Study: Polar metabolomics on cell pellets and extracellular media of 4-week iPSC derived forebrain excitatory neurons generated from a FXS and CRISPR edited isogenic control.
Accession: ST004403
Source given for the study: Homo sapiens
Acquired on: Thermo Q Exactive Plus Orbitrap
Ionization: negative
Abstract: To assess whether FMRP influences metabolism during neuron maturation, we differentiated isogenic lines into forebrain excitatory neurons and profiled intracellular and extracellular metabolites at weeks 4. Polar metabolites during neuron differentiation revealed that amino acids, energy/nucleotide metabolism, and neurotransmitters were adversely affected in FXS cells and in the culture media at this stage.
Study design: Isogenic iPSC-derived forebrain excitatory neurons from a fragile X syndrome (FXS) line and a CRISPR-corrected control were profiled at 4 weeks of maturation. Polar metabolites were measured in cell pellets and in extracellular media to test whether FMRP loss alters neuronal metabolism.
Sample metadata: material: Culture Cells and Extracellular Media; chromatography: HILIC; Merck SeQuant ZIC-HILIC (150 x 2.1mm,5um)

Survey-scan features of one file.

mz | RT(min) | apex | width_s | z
164.890 | 2.57 | 1.4e5 | 13 | -
113.023 | 2.57 | 1.1e5 | 14 | -
103.039 | 2.57 | 1.0e5 | 14 | -
188.082 | 2.57 | 9.5e4 | 7 | -
141.020 | 2.57 | 8.8e4 | 7 | -
71.012 | 2.57 | 7.6e4 | 10 | -
134.006 | 2.59 | 2.2e5 | 17 | -
133.065 | 2.59 | 1.0e5 | 27 | -
180.041 | 2.59 | 9.9e4 | 9 | -
115.058 | 2.59 | 8.9e4 | 13 | -
164.057 | 2.59 | 8.5e4 | 6 | -
83.013 | 2.59 | 8.0e4 | 14 | -
109.003 | 2.62 | 1.4e5 | 9 | -
121.028 | 2.64 | 3.9e5 | 17 | -
460.063 | 2.64 | 1.2e5 | 35 | 1
185.154 | 2.64 | 8.9e4 | 14 | -
194.905 | 2.64 | 8.4e4 | 14 | -
96.976 | 2.64 | 7.6e4 | 13 | -
420.070 | 2.65 | 3.1e5 | 35 | -
131.090 | 2.67 | 9.8e4 | 14 | -
141.091 | 2.67 | 8.5e4 | 7 | -
371.060 | 2.69 | 1.5e5 | 16 | 1
174.078 | 2.71 | 7.3e5 | 6 | -
76.003 | 2.71 | 7.3e5 | 6 | -
156.056 | 2.71 | 7.3e5 | 6 | -
139.050 | 2.71 | 6.8e5 | 6 | -
159.030 | 2.71 | 6.8e5 | 6 | -
110.024 | 2.71 | 6.6e5 | 6 | -
140.046 | 2.71 | 6.5e5 | 6 | -
188.094 | 2.71 | 6.3e5 | 6 | -
100.039 | 2.71 | 6.3e5 | 7 | -
211.073 | 2.71 | 6.2e5 | 6 | -
155.035 | 2.71 | 6.2e5 | 6 | -
178.061 | 2.71 | 6.1e5 | 6 | -
237.089 | 2.71 | 6.1e5 | 3 | -
239.105 | 2.71 | 6.1e5 | 3 | 1
199.073 | 2.71 | 6.0e5 | 6 | -
98.035 | 2.71 | 6.0e5 | 6 | -
200.057 | 2.71 | 6.0e5 | 6 | -
143.035 | 2.71 | 6.0e5 | 6 | -
158.071 | 2.71 | 6.0e5 | 6 | -
104.024 | 2.71 | 5.9e5 | 6 | -
151.062 | 2.71 | 5.8e5 | 6 | -
203.093 | 2.71 | 5.8e5 | 6 | -
205.073 | 2.71 | 5.8e5 | 6 | -
127.050 | 2.71 | 5.7e5 | 6 | -
169.051 | 2.71 | 5.7e5 | 6 | -
113.034 | 2.71 | 5.7e5 | 9 | -
151.050 | 2.71 | 5.7e5 | 6 | -
179.057 | 2.71 | 5.6e5 | 6 | -
94.029 | 2.71 | 5.6e5 | 6 | -
162.030 | 2.71 | 5.6e5 | 6 | -
137.046 | 2.71 | 5.5e5 | 6 | -
142.040 | 2.71 | 5.3e5 | 6 | -
230.105 | 2.71 | 5.3e5 | 3 | -
115.014 | 2.71 | 5.2e5 | 6 | -
176.046 | 2.71 | 5.2e5 | 6 | -
176.082 | 2.71 | 5.2e5 | 6 | -
176.057 | 2.71 | 5.1e5 | 6 | -
158.035 | 2.71 | 5.0e5 | 6 | -
243.100 | 2.71 | 5.0e5 | 3 | -
135.019 | 2.71 | 5.0e5 | 6 | -
182.047 | 2.71 | 5.0e5 | 6 | -
218.104 | 2.71 | 4.9e5 | 6 | -
203.057 | 2.71 | 4.9e5 | 6 | -
226.073 | 2.71 | 4.8e5 | 3 | 1
185.046 | 2.71 | 4.8e5 | 6 | -
241.084 | 2.71 | 4.7e5 | 3 | -
180.077 | 2.71 | 4.6e5 | 6 | -
97.003 | 2.71 | 4.6e5 | 6 | -
199.062 | 2.71 | 4.6e5 | 6 | -
115.029 | 2.71 | 4.6e5 | 6 | -
177.041 | 2.71 | 4.6e5 | 6 | -
112.039 | 2.71 | 4.5e5 | 10 | -
255.100 | 2.71 | 4.5e5 | 3 | -
79.029 | 2.71 | 4.3e5 | 6 | -
73.016 | 2.71 | 4.3e5 | 9 | -
229.084 | 2.71 | 4.2e5 | 3 | 1
224.094 | 2.71 | 4.2e5 | 3 | -
119.035 | 2.71 | 4.1e5 | 6 | -
201.089 | 2.71 | 4.1e5 | 6 | -
94.040 | 2.71 | 4.0e5 | 6 | -
197.083 | 2.71 | 4.0e5 | 6 | -
84.019 | 2.71 | 3.9e5 | 6 | -
115.050 | 2.71 | 3.9e5 | 9 | -
170.046 | 2.71 | 3.9e5 | 6 | -
100.998 | 2.71 | 3.8e5 | 6 | -
251.105 | 2.71 | 3.8e5 | 3 | 1
252.100 | 2.71 | 3.8e5 | 3 | -
149.082 | 2.71 | 3.7e5 | 6 | -
154.061 | 2.71 | 3.7e5 | 6 | -
172.051 | 2.71 | 3.7e5 | 6 | -
213.078 | 2.71 | 3.6e5 | 6 | -
242.105 | 2.71 | 3.6e5 | 3 | -
149.035 | 2.71 | 3.6e5 | 6 | -
215.093 | 2.71 | 3.6e5 | 6 | -
190.062 | 2.71 | 3.6e5 | 6 | -
146.046 | 2.71 | 3.6e5 | 6 | -
144.019 | 2.71 | 3.4e5 | 6 | -
232.084 | 2.71 | 3.4e5 | 3 | -
153.030 | 2.71 | 3.3e5 | 6 | -
100.003 | 2.71 | 3.3e5 | 6 | -
219.088 | 2.71 | 3.3e5 | 6 | -
223.074 | 2.71 | 3.3e5 | 3 | -
116.034 | 2.71 | 3.3e5 | 6 | -
227.105 | 2.71 | 3.2e5 | 4 | -
244.084 | 2.71 | 3.1e5 | 3 | -
119.048 | 2.71 | 3.1e5 | 4 | -
207.088 | 2.71 | 3.1e5 | 6 | -
230.068 | 2.71 | 3.1e5 | 3 | -
189.041 | 2.71 | 3.0e5 | 6 | -
95.060 | 2.71 | 3.0e5 | 9 | -
137.071 | 2.71 | 3.0e5 | 6 | -
269.116 | 2.71 | 3.0e5 | 3 | -
217.073 | 2.71 | 3.0e5 | 6 | -
187.073 | 2.71 | 2.9e5 | 6 | -
240.089 | 2.71 | 2.9e5 | 3 | -
174.041 | 2.71 | 2.9e5 | 6 | -
253.085 | 2.71 | 2.8e5 | 3 | -
180.041 | 2.71 | 2.8e5 | 4 | -
197.058 | 2.71 | 2.8e5 | 6 | -
125.071 | 2.71 | 2.8e5 | 6 | -
212.057 | 2.71 | 2.7e5 | 6 | -
222.078 | 2.71 | 2.7e5 | 4 | -
257.116 | 2.71 | 2.7e5 | 3 | 1
126.030 | 2.71 | 2.7e5 | 6 | -
267.100 | 2.71 | 2.7e5 | 3 | -
220.084 | 2.71 | 2.6e5 | 3 | -
139.014 | 2.71 | 2.6e5 | 6 | -
139.061 | 2.71 | 2.6e5 | 4 | -
141.030 | 2.71 | 2.6e5 | 6 | -
141.066 | 2.71 | 2.6e5 | 7 | -
282.111 | 2.71 | 2.5e5 | 3 | -
192.077 | 2.71 | 2.5e5 | 6 | -
187.098 | 2.71 | 2.5e5 | 6 | -
155.045 | 2.71 | 2.5e5 | 6 | -
152.082 | 2.71 | 2.5e5 | 6 | -
249.089 | 2.71 | 2.4e5 | 4 | -
226.110 | 2.71 | 2.4e5 | 3 | -
266.116 | 2.71 | 2.4e5 | 4 | -
126.019 | 2.71 | 2.4e5 | 6 | -
214.109 | 2.71 | 2.4e5 | 6 | -
195.067 | 2.71 | 2.4e5 | 6 | -
170.072 | 2.71 | 2.3e5 | 6 | -
217.084 | 2.71 | 2.3e5 | 4 | -
168.077 | 2.71 | 2.3e5 | 6 | -
264.101 | 2.71 | 2.3e5 | 3 | -
227.069 | 2.71 | 2.3e5 | 3 | -
181.051 | 2.71 | 2.3e5 | 6 | -
231.100 | 2.71 | 2.2e5 | 3 | -
194.057 | 2.71 | 2.2e5 | 6 | -
176.093 | 2.71 | 2.2e5 | 6 | -
216.052 | 2.71 | 2.1e5 | 6 | -
246.100 | 2.71 | 2.1e5 | 3 | -
168.041 | 2.71 | 2.1e5 | 6 | -
85.039 | 2.71 | 2.1e5 | 6 | -
257.079 | 2.71 | 2.0e5 | 4 | -
178.073 | 2.71 | 2.0e5 | 6 | -
258.100 | 2.71 | 2.0e5 | 4 | -
160.087 | 2.71 | 2.0e5 | 4 | -
259.095 | 2.71 | 2.0e5 | 4 | -
85.003 | 2.71 | 2.0e5 | 4 | -
199.098 | 2.71 | 2.0e5 | 6 | -
238.085 | 2.71 | 2.0e5 | 4 | -
231.089 | 2.71 | 2.0e5 | 3 | -
234.100 | 2.71 | 2.0e5 | 4 | -
99.055 | 2.71 | 1.9e5 | 10 | -
182.056 | 2.71 | 1.9e5 | 6 | -
127.014 | 2.71 | 1.9e5 | 6 | -
256.084 | 2.71 | 1.9e5 | 4 | -
239.069 | 2.71 | 1.9e5 | 4 | -
215.068 | 2.71 | 1.9e5 | 6 | -
72.008 | 2.71 | 1.8e5 | 9 | -
106.043 | 2.71 | 1.8e5 | 7 | -
254.105 | 2.71 | 1.8e5 | 4 | -
281.116 | 2.71 | 1.8e5 | 4 | -
126.066 | 2.71 | 1.8e5 | 4 | -
294.111 | 2.71 | 1.8e5 | 4 | -
278.116 | 2.71 | 1.8e5 | 3 | -
268.096 | 2.71 | 1.8e5 | 4 | -
235.074 | 2.71 | 1.7e5 | 4 | -
273.111 | 2.71 | 1.7e5 | 4 | -
270.111 | 2.71 | 1.7e5 | 3 | -
153.066 | 2.71 | 1.7e5 | 10 | -
280.132 | 2.71 | 1.7e5 | 4 | -
271.095 | 2.71 | 1.7e5 | 4 | -
129.030 | 2.71 | 1.7e5 | 6 | -
240.100 | 2.71 | 1.7e5 | 3 | -
265.121 | 2.71 | 1.7e5 | 4 | -
221.068 | 2.71 | 1.6e5 | 4 | -
253.121 | 2.71 | 1.6e5 | 6 | -
126.055 | 2.71 | 1.6e5 | 7 | -
280.096 | 2.71 | 1.6e5 | 4 | -
84.044 | 2.71 | 1.6e5 | 9 | -
285.111 | 2.71 | 1.6e5 | 4 | -
226.084 | 2.71 | 1.6e5 | 3 | -
215.057 | 2.71 | 1.6e5 | 4 | -
254.116 | 2.71 | 1.5e5 | 3 | -
174.030 | 2.71 | 1.5e5 | 4 | -
241.121 | 2.71 | 1.5e5 | 4 | -
